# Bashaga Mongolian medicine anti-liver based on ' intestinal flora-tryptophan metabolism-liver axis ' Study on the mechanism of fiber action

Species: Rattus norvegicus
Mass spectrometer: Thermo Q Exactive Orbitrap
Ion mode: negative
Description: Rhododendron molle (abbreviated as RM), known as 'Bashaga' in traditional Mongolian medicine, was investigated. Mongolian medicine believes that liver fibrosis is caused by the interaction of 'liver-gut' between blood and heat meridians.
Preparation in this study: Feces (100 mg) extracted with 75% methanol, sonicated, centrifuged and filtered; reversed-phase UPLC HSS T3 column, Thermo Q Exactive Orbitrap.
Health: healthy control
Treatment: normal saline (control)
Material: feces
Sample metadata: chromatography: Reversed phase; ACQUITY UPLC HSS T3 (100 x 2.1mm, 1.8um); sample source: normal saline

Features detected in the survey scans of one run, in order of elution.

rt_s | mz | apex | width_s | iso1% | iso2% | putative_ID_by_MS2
241 | 511.3275 | 5.3e5 | 15 | 32 | - |
243 | 285.1133 | 2.9e6 | 9 | 18 | - |
245 | 409.1902 | 9.6e5 | 24 | 20 | - |
245 | 327.2177 | 8.5e5 | 13 | 15 | - |
245 | 186.8969 | 4.5e5 | 33 | - | - |
247 | 331.2490 | 2.2e6 | 9 | 19 | - |
247 | 195.9053 | 1.2e6 | 24 | - | - |
247 | 243.8990 | 8.4e5 | 31 | - | - |
247 | 405.2645 | 6.7e5 | 26 | 27 | - |
249 | 215.1284 | 8.2e5 | 9 | - | - |
252 | 407.1745 | 5.5e5 | 13 | 21 | - |
254 | 329.2333 | 1.8e6 | 11 | 19 | 2 |
256 | 227.1284 | 9.8e5 | 11 | 11 | - |
258 | 453.2857 | 5.4e6 | 11 | 28 | 5 |
258 | 407.2800 | 3.5e6 | 9 | 25 | - |
258 | 393.1952 | 1.6e6 | 11 | 20 | - |
258 | 301.2019 | 1.3e6 | 11 | 17 | - |
258 | 333.0899 | 1.2e6 | 9 | 19 | 31 |
258 | 401.0876 | 8.9e5 | 9 | 23 | - |
258 | 457.9547 | 6.6e5 | 7 | 19 | 85 |
258 | 265.1444 | 5.4e5 | 9 | 14 | - |
258 | 815.5671 | 5.1e5 | 11 | - | - |
261 | 297.1131 | 1.9e7 | 9 | 20 | 2 |
261 | 360.1088 | 6.4e6 | 9 | 19 | 3 |
261 | 487.3064 | 1.1e6 | 13 | 29 | - |
261 | 553.2106 | 5.7e5 | 11 | 31 | 12 |
263 | 146.9376 | 1.2e6 | 37 | - | - |
267 | 229.1441 | 4.0e7 | 7 | 13 | 1 |
267 | 331.2489 | 4.8e6 | 13 | 19 | 2 |
267 | 225.1492 | 2.0e6 | 7 | 13 | - |
267 | 251.1262 | 1.5e6 | 7 | 13 | - |
267 | 291.1237 | 1.4e6 | 9 | 17 | - |
267 | 391.1795 | 6.1e5 | 13 | 19 | - |
267 | 287.2227 | 5.2e5 | 9 | 21 | - |
267 | 211.1334 | 4.7e5 | 7 | - | - |
267 | 671.2754 | 4.7e5 | 7 | 37 | - |
269 | 329.0693 | 5.6e5 | 9 | 15 | - |
272 | 257.0817 | 5.6e5 | 13 | 17 | - |
274 | 102.9474 | 4.5e5 | 59 | - | - |
276 | 453.2859 | 2.7e6 | 9 | 27 | - |
276 | 375.1846 | 9.9e5 | 9 | 18 | - |
278 | 407.2802 | 1.4e6 | 11 | 21 | 4 |
278 | 327.2176 | 1.0e6 | 9 | 18 | - |
278 | 471.3114 | 9.0e5 | 9 | - | - |
289 | 267.1602 | 8.1e5 | 9 | 16 | - |
289 | 421.2597 | 7.3e5 | 11 | 23 | - |
291 | 405.2647 | 5.1e5 | 11 | - | - |
291 | 377.2003 | 4.3e5 | 9 | 22 | - |
296 | 221.0815 | 1.1e6 | 9 | 13 | - |
296 | 473.3273 | 7.6e5 | 13 | 36 | - |
300 | 241.8987 | 3.2e6 | 52 | 2 | - |
300 | 195.9053 | 1.4e6 | 52 | - | - |
300 | 207.1021 | 4.3e5 | 9 | 15 | - |
302 | 329.2334 | 1.2e6 | 22 | 22 | 3 |
307 | 193.0863 | 9.6e5 | 9 | 12 | - |
307 | 293.1760 | 9.6e5 | 9 | 20 | - |
307 | 407.2804 | 7.6e5 | 11 | 30 | - |
315 | 201.8014 | 6.9e5 | 63 | - | - |
317 | 437.2909 | 1.6e7 | 9 | 27 | 5 |
317 | 391.2854 | 1.0e7 | 9 | 27 | 4 |
317 | 197.8073 | 8.0e6 | 59 | 2 | 48 |
317 | 195.8103 | 6.2e6 | 59 | 2 | - |
317 | 359.1898 | 5.6e6 | 11 | 21 | 4 |
317 | 783.5776 | 3.9e6 | 9 | 49 | - |
317 | 315.2542 | 2.4e6 | 9 | 18 | - |
317 | 537.2158 | 2.0e6 | 11 | 28 | 11 |
317 | 146.9649 | 1.4e6 | 13 | - | - |
317 | 160.8410 | 8.8e5 | 22 | - | - |
317 | 459.2732 | 8.6e5 | 9 | 30 | - |
317 | 141.8669 | 7.6e5 | 9 | - | - |
317 | 162.8381 | 7.1e5 | 26 | - | - |
317 | 126.9038 | 5.3e5 | 9 | - | - |
317 | 143.8641 | 5.0e5 | 48 | - | - |
317 | 926.4838 | 4.7e5 | 13 | - | - |
317 | 381.1718 | 4.7e5 | 13 | 18 | - |
317 | 410.2314 | 4.3e5 | 15 | 21 | - |
317 | 552.1271 | 4.3e5 | 9 | 23 | 87 |
320 | 257.1757 | 2.3e6 | 9 | 14 | - |
324 | 537.2891 | 9.3e5 | 9 | 33 | - |
324 | 471.3116 | 8.9e5 | 13 | 30 | - |
324 | 593.3345 | 6.4e5 | 11 | 34 | - |
326 | 595.3500 | 1.3e7 | 9 | 38 | 8 |
326 | 658.3457 | 1.2e6 | 9 | 37 | - |
326 | 617.3315 | 5.8e5 | 9 | 42 | - |
330 | 633.4005 | 5.0e5 | 11 | 35 | - |
333 | 309.1708 | 4.2e5 | 9 | 24 | - |
335 | 435.2751 | 7.9e6 | 11 | 28 | 4 | C25H39O6-
335 | 389.2698 | 3.8e6 | 11 | 27 | - |
335 | 293.1759 | 2.6e6 | 9 | 18 | - |
335 | 236.1051 | 5.3e5 | 9 | - | - |
335 | 535.2001 | 4.4e5 | 13 | 32 | - |
339 | 311.2229 | 4.6e5 | 11 | 21 | - |
341 | 313.2385 | 3.4e6 | 9 | 18 | - |
343 | 580.3278 | 5.7e5 | 9 | 39 | - |
346 | 315.2542 | 3.4e6 | 13 | 19 | - |
350 | 309.1708 | 2.0e6 | 9 | 18 | - |
352 | 391.2855 | 4.2e6 | 13 | 26 | 4 |
352 | 473.3272 | 3.6e6 | 9 | 31 | - |
352 | 116.9274 | 6.6e5 | 15 | - | - |
354 | 424.2470 | 7.6e6 | 11 | 21 | 3 |
357 | 645.4944 | 7.6e5 | 22 | 38 | 9 |
361 | 420.2505 | 8.9e5 | 9 | 24 | - |
361 | 374.2449 | 8.4e5 | 6 | 24 | - |
363 | 580.3278 | 7.3e5 | 9 | 32 | - |
363 | 436.2469 | 6.6e5 | 9 | 20 | - |
363 | 453.2317 | 5.0e5 | 11 | 29 | - |
367 | 321.2071 | 1.3e6 | 9 | 21 | - |
367 | 439.2660 | 6.2e5 | 11 | - | - |
367 | 596.3227 | 4.4e5 | 15 | 40 | - |
370 | 239.1286 | 1.8e6 | 9 | 13 | - |
370 | 195.1383 | 1.4e6 | 9 | 10 | - |
370 | 311.2228 | 1.3e6 | 9 | 18 | - |
370 | 305.1758 | 6.2e5 | 9 | 16 | - |
376 | 293.1759 | 6.8e5 | 11 | 18 | - |
378 | 313.2385 | 1.6e6 | 17 | 21 | 3 |
383 | 389.2699 | 8.5e5 | 13 | 26 | - |
385 | 457.3326 | 4.1e6 | 9 | 31 | 5 |
385 | 471.3117 | 1.2e6 | 11 | 28 | - |
385 | 450.2627 | 1.1e6 | 11 | 24 | - |
385 | 535.2736 | 5.5e5 | 11 | 36 | - |
387 | 115.9195 | 5.3e5 | 37 | - | - |
393 | 438.2625 | 2.8e7 | 11 | 23 | 4 |
393 | 476.2782 | 1.5e6 | 9 | 22 | - |
393 | 538.1874 | 1.4e6 | 11 | 22 | 7 |
393 | 506.2498 | 7.8e5 | 11 | 25 | - |
393 | 877.5315 | 6.9e5 | 7 | 46 | - |
393 | 523.2402 | 4.4e5 | 11 | 25 | 5 |
396 | 241.8987 | 5.8e6 | 67 | 2 | 23 |
396 | 195.9053 | 2.8e6 | 65 | 2 | 1 |
396 | 214.8794 | 2.3e6 | 165 | - | - |
396 | 168.8861 | 8.3e5 | 93 | - | - |
396 | 213.9161 | 4.7e5 | 80 | - | - |
398 | 279.2329 | 7.5e5 | 9 | 20 | - |
398 | 222.8294 | 4.8e5 | 100 | - | - |
398 | 224.8265 | 4.7e5 | 98 | - | - |
398 | 315.2542 | 4.4e5 | 11 | - | - |
402 | 479.3015 | 5.5e5 | 9 | - | - |
402 | 335.2229 | 4.8e5 | 9 | - | - |
406 | 476.2781 | 3.2e6 | 9 | 24 | 4 |
406 | 116.9273 | 2.1e6 | 37 | - | - |
406 | 134.8935 | 1.6e6 | 11 | - | - |
406 | 850.6276 | 4.3e5 | 6 | - | - |
409 | 391.2854 | 6.3e7 | 9 | 26 | 4 |
409 | 307.1914 | 1.6e7 | 9 | 19 | 2 |
409 | 437.2907 | 7.7e6 | 9 | 26 | 5 |
409 | 783.5772 | 5.9e6 | 9 | 54 | - |
409 | 491.2101 | 3.5e6 | 9 | 30 | 5 |
409 | 146.9648 | 2.8e6 | 9 | - | - |
409 | 459.2729 | 2.0e6 | 9 | 25 | - |
409 | 580.3278 | 1.5e6 | 13 | 44 | - |
409 | 427.2617 | 1.3e6 | 9 | 25 | 25 |
409 | 289.1808 | 1.2e6 | 9 | 18 | - |
409 | 432.0562 | 1.1e6 | 9 | - | - |
409 | 837.4958 | 8.4e5 | 9 | - | - |
409 | 805.5590 | 8.3e5 | 9 | - | - |
409 | 434.0528 | 6.8e5 | 9 | 24 | - |
409 | 534.1921 | 5.2e5 | 9 | 32 | - |
413 | 389.2698 | 7.3e6 | 9 | 26 | - |
413 | 564.3308 | 2.8e6 | 11 | 32 | 7 |
415 | 315.2542 | 1.2e6 | 9 | 22 | - |
424 | 455.3168 | 3.4e6 | 9 | 30 | - |
424 | 473.3273 | 4.6e5 | 9 | 38 | - |
426 | 295.2277 | 4.5e5 | 9 | - | - |
428 | 482.2522 | 6.9e5 | 11 | 25 | - |
428 | 540.3307 | 4.5e5 | 7 | - | - |
430 | 460.2834 | 9.9e5 | 9 | 24 | - |
433 | 122.8929 | 1.1e6 | 117 | - | - |
435 | 168.8861 | 9.2e5 | 83 | - | - |
435 | 216.8763 | 7.4e5 | 172 | - | - |
435 | 141.8670 | 6.4e5 | 48 | - | - |
435 | 347.2226 | 5.3e5 | 9 | 21 | - |
437 | 452.2783 | 8.8e7 | 9 | 23 | 4 |
437 | 905.5632 | 4.8e6 | 9 | 48 | - |
437 | 552.2031 | 4.5e6 | 9 | 27 | 7 |
437 | 520.2654 | 2.2e6 | 9 | 23 | - |
437 | 349.2382 | 1.8e6 | 9 | 20 | - |
437 | 537.2558 | 9.1e5 | 11 | 23 | - |
437 | 927.5446 | 7.5e5 | 9 | 54 | - |
437 | 255.2320 | 5.0e5 | 9 | 18 | - |
439 | 311.2227 | 2.9e6 | 9 | 19 | - |
441 | 373.2052 | 4.9e5 | 17 | 21 | - |
446 | 540.3308 | 5.7e6 | 9 | 28 | 4 |
446 | 146.9375 | 2.6e6 | 189 | - | - |
446 | 224.9083 | 9.2e5 | 148 | - | - |
446 | 102.9475 | 6.1e5 | 167 | - | - |
446 | 557.3207 | 5.7e5 | 9 | 29 | - |
448 | 190.9277 | 2.2e6 | 189 | - | - |
448 | 336.8588 | 9.2e5 | 81 | 8 | - |
448 | 180.9181 | 4.4e5 | 146 | - | - |
450 | 309.2071 | 1.2e6 | 9 | 21 | - |
452 | 116.9273 | 3.1e6 | 46 | - | - |
457 | 295.2278 | 2.1e6 | 9 | 18 | - |
459 | 478.2939 | 1.9e6 | 11 | - | - |
459 | 134.8935 | 1.2e6 | 33 | - | - |
461 | 455.3168 | 2.6e6 | 9 | 30 | - |
463 | 436.2833 | 2.7e6 | 9 | 23 | - |
468 | 457.3331 | 4.8e5 | 11 | 25 | - |
470 | 566.3462 | 2.4e6 | 9 | 29 | 6 |
472 | 478.2940 | 2.0e6 | 11 | 25 | 5 |
472 | 363.2542 | 1.8e6 | 6 | 22 | - |
472 | 233.1543 | 1.3e6 | 11 | 15 | - |
480 | 466.2937 | 3.7e6 | 9 | 24 | 4 |
483 | 297.2434 | 2.1e7 | 9 | 19 | 2 |
483 | 397.1683 | 1.1e6 | 11 | 25 | 12 |
483 | 365.2307 | 5.8e5 | 11 | 21 | - |
483 | 422.1085 | 5.2e5 | 11 | 22 | 66 |
485 | 328.2492 | 8.5e5 | 9 | 16 | - |
485 | 462.2991 | 6.6e5 | 11 | 25 | - |
489 | 496.2682 | 1.9e6 | 11 | 24 | 4 |
489 | 567.3536 | 4.8e5 | 11 | 29 | - |
491 | 245.8946 | 1.0e6 | 78 | - | - |
491 | 537.3280 | 6.9e5 | 11 | 30 | - |
494 | 243.8991 | 2.6e6 | 78 | - | - |
494 | 407.3167 | 9.4e5 | 9 | 31 | - |
494 | 475.3276 | 6.3e5 | 7 | 25 | - |
496 | 476.2783 | 8.6e5 | 11 | 28 | - |
500 | 564.3329 | 8.5e5 | 15 | 52 | - |
500 | 307.8561 | 6.4e5 | 11 | - | - |
500 | 235.9258 | 5.1e5 | 9 | - | - |
502 | 385.2749 | 5.5e5 | 9 | 28 | - |
504 | 457.3324 | 4.5e5 | 9 | - | - |
504 | 295.2278 | 4.4e5 | 9 | 19 | - |
509 | 377.2697 | 5.1e6 | 9 | 24 | - |
509 | 407.3166 | 9.9e5 | 9 | 28 | - |
509 | 375.2541 | 5.3e5 | 7 | - | - |
511 | 537.3281 | 1.0e6 | 9 | 30 | 6 |
511 | 265.1809 | 5.9e5 | 11 | - | - |
511 | 399.2535 | 5.7e5 | 11 | 29 | - |
513 | 361.2750 | 5.6e5 | 9 | 22 | - |
513 | 339.2540 | 5.0e5 | 13 | - | - |
513 | 279.2329 | 4.6e5 | 11 | 21 | - |
515 | 563.3434 | 5.4e5 | 11 | 34 | - |
517 | 342.2649 | 6.8e5 | 11 | 21 | - |
522 | 521.2208 | 7.5e5 | 9 | 33 | 22 |
522 | 475.2157 | 6.1e5 | 9 | - | - |
522 | 421.2961 | 4.9e5 | 9 | - | - |
526 | 269.2123 | 1.9e6 | 9 | 16 | - |
526 | 128.0090 | 5.5e5 | 70 | - | - |
528 | 480.3096 | 1.9e6 | 9 | 25 | - |
528 | 441.3009 | 4.5e5 | 9 | - | - |
531 | 439.2465 | 1.3e6 | 13 | 24 | - |
531 | 563.3434 | 8.9e5 | 9 | 30 | - |
533 | 299.2590 | 3.0e7 | 9 | 19 | 2 |
533 | 399.1840 | 5.4e6 | 9 | 24 | 6 |
533 | 424.1240 | 1.3e6 | 9 | 18 | 52 |
533 | 367.2464 | 1.2e6 | 9 | 23 | - |
533 | 460.1008 | 1.1e6 | 9 | - | - |
533 | 484.1618 | 9.9e5 | 6 | 25 | - |
533 | 462.0977 | 9.8e5 | 11 | - | - |
533 | 403.2852 | 6.8e5 | 15 | 27 | - |
533 | 265.1479 | 6.6e5 | 13 | 13 | 4 |
533 | 418.1585 | 5.8e5 | 11 | - | - |
533 | 382.1816 | 4.8e5 | 13 | - | - |
533 | 234.8195 | 4.4e5 | 22 | - | - |
535 | 134.8935 | 1.5e7 | 11 | - | - |
535 | 136.8905 | 4.9e6 | 11 | - | - |
535 | 604.1946 | 2.0e6 | 9 | 37 | 88 |
535 | 135.8936 | 1.8e6 | 11 | 6 | 29 |
535 | 132.8990 | 6.8e5 | 11 | - | - |
535 | 608.1884 | 5.3e5 | 9 | 39 | - |
535 | 132.8667 | 4.8e5 | 30 | - | - |
535 | 153.8675 | 4.3e5 | 15 | - | - |
537 | 146.9648 | 5.9e6 | 11 | - | - |
537 | 115.9195 | 5.2e6 | 41 | - | - |
537 | 243.8991 | 4.7e6 | 13 | - | - |
537 | 245.8945 | 1.7e6 | 13 | 4 | 14 |
537 | 568.2176 | 1.2e6 | 9 | 35 | 61 |
537 | 216.8802 | 6.9e5 | 11 | - | - |
537 | 100.9323 | 6.6e5 | 48 | - | - |
537 | 116.9197 | 6.0e5 | 35 | - | - |
537 | 297.1529 | 5.6e5 | 24 | 18 | - |
539 | 353.2122 | 8.8e5 | 7 | - | - |
543 | 391.2855 | 3.4e6 | 9 | 26 | - |
543 | 363.2905 | 1.5e6 | 9 | 25 | - |
546 | 521.3331 | 1.0e6 | 9 | 27 | - |
546 | 568.3619 | 9.7e5 | 9 | 30 | 6 |
552 | 445.3325 | 4.4e5 | 11 | 33 | - |
552 | 295.2278 | 4.4e5 | 11 | 21 | - |
554 | 477.3433 | 1.7e6 | 11 | 27 | - |
554 | 397.1688 | 4.2e5 | 9 | - | - |
556 | 439.2466 | 1.3e6 | 15 | 22 | - |
556 | 464.3147 | 1.2e6 | 11 | 25 | - |
556 | 433.3323 | 4.7e5 | 9 | 28 | - |
559 | 136.8906 | 2.5e6 | 17 | - | - |
559 | 271.2279 | 1.9e6 | 9 | 18 | - |
559 | 135.8937 | 8.9e5 | 11 | 6 | - |
559 | 128.0090 | 7.1e5 | 45 | - | - |
561 | 144.9224 | 1.3e6 | 67 | - | - |
563 | 521.3332 | 1.4e6 | 9 | 29 | - |
563 | 475.3429 | 4.4e5 | 9 | 32 | - |
565 | 595.3851 | 1.3e6 | 9 | 35 | - |
565 | 100.9323 | 7.9e5 | 9 | - | - |
565 | 547.3490 | 4.8e5 | 9 | - | - |
567 | 116.9198 | 7.2e5 | 15 | - | - |
569 | 435.3480 | 7.8e5 | 26 | 28 | 4 |
572 | 389.3063 | 7.2e5 | 15 | 27 | - |
572 | 469.2573 | 5.5e5 | 19 | 25 | - |
576 | 297.2435 | 1.0e6 | 8 | 18 | - |
576 | 100.9323 | 9.8e5 | 17 | - | - |
576 | 403.2854 | 7.7e5 | 8 | 28 | - |
578 | 405.3010 | 6.8e6 | 8 | 28 | 4 |
578 | 453.1951 | 1.4e6 | 6 | 28 | - |
580 | 547.3490 | 1.7e6 | 11 | 32 | 6 |
580 | 401.1425 | 8.1e5 | 8 | - | - |
580 | 478.1346 | 5.3e5 | 8 | 24 | 62 |
582 | 377.3061 | 5.3e5 | 9 | - | - |
584 | 116.9197 | 8.3e5 | 9 | - | - |
587 | 377.1426 | 3.0e6 | 9 | 22 | - |
587 | 396.1165 | 5.2e5 | 7 | - | - |
587 | 462.1204 | 5.0e5 | 7 | 27 | - |
587 | 406.1452 | 4.8e5 | 9 | 31 | - |
589 | 271.2280 | 4.0e6 | 9 | 17 | 1 |
589 | 495.3094 | 5.5e5 | 55 | 30 | - |
591 | 439.2854 | 1.1e6 | 9 | - | - |
591 | 285.2436 | 6.1e5 | 9 | 20 | - |
591 | 465.3123 | 4.7e5 | 6 | - | - |
593 | 453.1952 | 4.5e5 | 6 | 29 | - |
595 | 623.4163 | 5.4e5 | 9 | - | - |
597 | 327.1270 | 1.1e6 | 9 | 17 | - |
597 | 356.1297 | 4.3e5 | 11 | 23 | - |
600 | 441.3011 | 2.9e6 | 9 | 31 | - |
604 | 434.2734 | 4.4e5 | 8 | 26 | - |
606 | 116.9198 | 1.3e6 | 23 | - | - |
608 | 100.9323 | 1.5e6 | 30 | - | - |
608 | 297.2435 | 5.0e5 | 8 | 25 | - |
610 | 427.1582 | 8.3e5 | 8 | 31 | - |
610 | 417.3012 | 6.8e5 | 6 | - | - |
612 | 216.8533 | 8.0e5 | 102 | - | - |
614 | 391.3218 | 5.8e6 | 9 | 28 | 4 |
614 | 116.9198 | 1.4e6 | 11 | - | - |
614 | 353.1425 | 9.5e5 | 9 | 21 | - |
614 | 437.3270 | 4.6e5 | 9 | - | - |
618 | 100.9323 | 2.0e6 | 11 | - | - |
620 | 339.2329 | 3.5e7 | 9 | 26 | 3 |
620 | 113.9250 | 5.9e5 | 40 | - | - |
623 | 115.9195 | 1.5e7 | 40 | - | - |
623 | 403.1579 | 6.8e6 | 6 | 28 | - |
623 | 488.1357 | 8.6e5 | 6 | 27 | - |
623 | 114.9328 | 7.9e5 | 36 | - | - |
623 | 401.1635 | 4.3e5 | 6 | - | - |
625 | 136.8905 | 4.5e6 | 17 | - | - |
627 | 341.1423 | 7.5e6 | 6 | 20 | - |
627 | 426.1201 | 1.0e6 | 9 | - | - |
627 | 132.9223 | 7.3e5 | 38 | - | - |
631 | 113.9250 | 1.3e6 | 9 | - | - |
633 | 379.1582 | 5.0e7 | 9 | 28 | 3 |
633 | 116.9272 | 3.3e7 | 26 | 0 | 2 |
633 | 117.9274 | 3.8e6 | 32 | 5 | 1 |
633 | 455.2107 | 3.2e6 | 6 | 32 | - |
633 | 377.1638 | 2.4e6 | 9 | 18 | - |
633 | 464.1356 | 1.7e6 | 11 | 28 | 7 |
633 | 114.9328 | 1.5e6 | 17 | - | - |
633 | 112.9844 | 1.5e6 | 15 | - | - |
633 | 398.1320 | 1.1e6 | 11 | 26 | - |
633 | 117.9178 | 9.5e5 | 19 | - | - |
633 | 248.9603 | 9.2e5 | 9 | - | - |
633 | 165.0183 | 7.7e5 | 11 | - | - |
633 | 511.3096 | 7.1e5 | 15 | 21 | - |
633 | 395.1530 | 6.4e5 | 6 | 26 | - |
633 | 316.9478 | 5.8e5 | 9 | - | - |
633 | 549.3643 | 5.7e5 | 9 | - | - |
633 | 642.3959 | 5.4e5 | 6 | - | - |
633 | 658.3904 | 5.0e5 | 6 | 49 | - |
633 | 430.1768 | 4.6e5 | 6 | - | - |
635 | 135.8936 | 1.6e6 | 32 | - | - |
635 | 454.2030 | 5.3e5 | 6 | - | - |
638 | 136.8905 | 3.9e6 | 9 | - | - |
648 | 136.8905 | 2.6e6 | 11 | - | - |
650 | 116.9200 | 2.1e6 | 17 | - | - |
650 | 117.9178 | 6.2e5 | 15 | - | - |
650 | 591.4630 | 4.7e5 | 34 | 41 | 10 |
653 | 567.4629 | 7.0e5 | 9 | 38 | - |
659 | 161.9126 | 6.5e5 | 45 | - | - |
663 | 136.8906 | 6.2e6 | 9 | - | - |
663 | 129.9746 | 7.6e5 | 75 | - | - |
663 | 379.1582 | 6.3e5 | 9 | 25 | - |
663 | 118.8985 | 4.4e5 | 11 | - | - |
665 | 116.9272 | 1.7e7 | 19 | - | - |
665 | 128.0090 | 2.5e6 | 71 | 3 | - |
665 | 161.9126 | 1.2e6 | 6 | - | - |
665 | 212.9872 | 1.0e6 | 43 | 5 | - |
665 | 405.1738 | 6.5e5 | 13 | 32 | - |
665 | 627.2083 | 5.3e5 | 9 | - | - |
665 | 150.8885 | 5.0e5 | 13 | - | - |
668 | 445.3324 | 1.9e6 | 6 | 32 | - |
668 | 201.9054 | 9.3e5 | 73 | - | - |
668 | 299.2591 | 4.5e5 | 8 | 15 | - |
670 | 312.8362 | 9.5e5 | 71 | - | - |
674 | 355.1582 | 6.9e6 | 9 | 19 | - |
674 | 113.9250 | 1.5e6 | 43 | - | - |
674 | 117.9178 | 1.2e6 | 26 | - | - |
674 | 440.1358 | 7.2e5 | 11 | 28 | - |
680 | 419.3531 | 1.2e6 | 9 | 27 | - |
683 | 134.8935 | 2.6e7 | 24 | - | - |
683 | 146.9649 | 1.3e7 | 71 | - | - |
683 | 136.8906 | 8.4e6 | 21 | - | - |
683 | 161.9126 | 3.3e6 | 11 | - | - |
683 | 135.8936 | 2.9e6 | 26 | 6 | 33 |
683 | 128.0090 | 1.8e6 | 23 | - | - |
683 | 113.9250 | 1.7e6 | 8 | - | - |
